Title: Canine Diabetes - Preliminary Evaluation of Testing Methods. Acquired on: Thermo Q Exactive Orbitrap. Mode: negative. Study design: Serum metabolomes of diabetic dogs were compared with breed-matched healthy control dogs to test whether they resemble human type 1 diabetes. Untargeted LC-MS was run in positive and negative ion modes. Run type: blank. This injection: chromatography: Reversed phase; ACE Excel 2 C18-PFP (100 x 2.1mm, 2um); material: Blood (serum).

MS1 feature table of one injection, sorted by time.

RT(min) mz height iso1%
0.60 166.9243 1.8e5 -
0.60 208.9169 1.3e5 -
0.60 150.9627 1.3e5 -
0.60 434.8690 1.3e5 -
0.60 346.8881 1.1e5 -
0.60 288.9365 1.1e5 -
0.60 176.8255 1.1e5 -
0.60 203.9445 1.0e5 -
0.60 332.9003 1.0e5 -
0.60 240.8968 9.6e4 -
0.60 524.8630 8.8e4 -
0.60 420.8785 8.2e4 -
0.60 254.9396 7.8e4 -
0.60 230.9553 7.4e4 -
0.60 252.9458 7.1e4 -
0.60 390.8786 6.7e4 -
0.60 226.9274 5.8e4 -
0.60 144.9446 5.7e4 -
0.60 196.9071 5.6e4 -
0.60 148.9494 4.9e4 -
0.60 194.9893 4.3e4 -
0.60 546.8451 4.1e4 -
0.60 210.9138 4.0e4 -
0.60 154.8984 3.9e4 -
0.60 432.8556 3.4e4 -
0.60 198.9039 3.4e4 -
0.60 152.9171 3.3e4 -
0.60 238.9568 3.3e4 -
0.61 372.9012 1.3e5 -
0.61 134.8751 1.2e5 -
0.61 370.8852 8.0e4 -
0.61 154.9331 6.2e4 -
0.61 118.9657 4.3e4 -
0.61 400.8871 3.3e4 -
0.61 502.8580 3.2e4 -
0.61 132.8679 2.3e5 -
0.61 134.8654 2.3e5 -
0.61 284.9175 2.1e5 -
0.61 136.8721 1.5e5 -
0.61 286.9338 1.4e5 -
0.61 180.8620 1.2e5 -
0.61 330.9239 1.2e5 -
0.61 270.9286 1.1e5 -
0.61 328.9077 1.0e5 -
0.61 232.9147 9.5e4 -
0.61 136.8630 8.6e4 -
0.61 182.8596 8.1e4 -
0.61 198.9228 4.5e4 -
0.61 230.8988 4.5e4 -
0.61 348.9281 4.0e4 -
0.61 368.8696 3.9e4 -
0.61 436.8535 3.5e4 -
0.61 146.9466 2.7e5 -
0.61 440.8859 1.6e5 -
0.61 530.8804 1.2e5 -
0.61 352.9053 1.2e5 -
0.61 164.9567 1.2e5 -
0.61 374.8863 1.0e5 -
0.61 338.9161 1.0e5 -
0.61 508.8783 1.0e5 -
0.61 148.9436 9.6e4 -
0.61 300.9022 8.2e4 -
0.61 396.8946 8.0e4 -
0.61 426.8958 8.0e4 -
0.61 368.8892 6.4e4 -
0.61 642.8599 6.2e4 -
0.61 574.8459 6.2e4 -
0.61 326.9033 5.6e4 -
0.61 406.9039 5.3e4 -
0.61 238.9130 5.0e4 -
0.61 280.9050 5.0e4 -
0.61 436.8779 4.3e4 -
0.61 298.8866 4.1e4 -
0.61 122.9881 4.1e4 -
0.61 296.9486 3.9e4 -
0.61 230.9753 3.6e4 -
0.61 186.0020 3.3e4 -
0.61 350.8902 3.2e4 -
0.62 128.9805 2.6e5 -
0.62 340.9365 1.5e5 -
0.62 236.9161 1.3e5 -
0.62 294.9533 1.2e5 -
0.62 123.9021 1.1e5 -
0.62 184.9702 9.1e4 -
0.62 222.9470 8.4e4 -
0.62 125.8999 7.5e4 -
0.62 354.9448 5.6e4 -
0.62 180.9235 5.5e4 -
0.62 138.9648 5.4e4 -
0.62 254.9267 4.8e4 -
0.62 129.9756 4.7e4 -
0.62 232.9442 4.7e4 -
0.62 422.9331 4.5e4 -
0.62 474.8952 4.4e4 -
0.62 286.9575 4.4e4 -
0.62 250.9423 3.9e4 -
0.62 342.9497 3.7e4 -
0.62 582.8847 3.0e5 -
0.62 362.9406 1.8e5 16
0.62 304.9027 1.1e5 -
